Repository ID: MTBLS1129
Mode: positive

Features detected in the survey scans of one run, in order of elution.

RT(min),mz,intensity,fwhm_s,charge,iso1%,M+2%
2.04,407.688,1.0e4,2,2,36,-
2.04,446.197,4.3e3,2,2,40,-
2.04,297.803,3.5e3,2,-,-,-
2.04,517.257,3.4e3,2,-,-,-
2.04,452.715,7.2e3,2,2,51,-
2.05,472.239,1.2e4,2,1,26,-
2.05,220.023,3.4e3,3,-,-,-
2.06,236.995,3.7e3,8,-,-,-
2.06,195.965,3.3e3,2,-,-,-
2.06,311.123,3.3e3,2,-,-,-
2.06,446.909,1.1e4,2,3,77,-
2.06,335.432,7.4e3,3,-,-,-
2.06,552.240,6.5e3,2,-,-,-
2.06,335.687,5.5e3,2,-,-,-
2.06,218.151,5.4e3,1,-,-,-
2.06,331.182,5.3e3,1,-,-,-
2.06,276.181,3.9e3,2,-,-,-
2.07,359.196,8.4e3,1,-,-,-
2.07,502.251,4.6e3,3,-,-,-
2.07,295.126,4.1e3,2,-,-,-
2.07,169.045,4.0e3,120,-,-,-
2.07,481.205,3.8e3,3,-,-,-
2.08,509.741,3.4e3,2,2,70,-
2.08,361.170,6.6e3,2,-,-,-
2.08,340.072,4.9e3,2,-,-,-
2.09,405.157,1.6e4,2,1,22,8
2.09,255.942,9.1e3,3,-,-,-
2.09,375.876,3.3e3,3,-,-,-
2.10,255.945,9.7e3,3,-,-,-
2.10,438.718,8.4e3,2,-,-,-
2.10,272.933,5.9e3,4,-,-,-
2.10,331.137,4.7e3,2,-,-,-
2.10,320.858,4.8e3,3,3,58,-
2.11,220.117,1.1e4,2,-,-,-
2.11,239.085,3.6e3,2,-,-,-
2.11,195.121,1.1e4,2,-,-,-
2.11,443.710,4.0e3,2,-,-,-
2.11,117.038,3.6e3,2,-,-,-
2.12,393.228,4.9e3,2,2,48,-
2.12,495.757,5.0e3,2,-,-,-
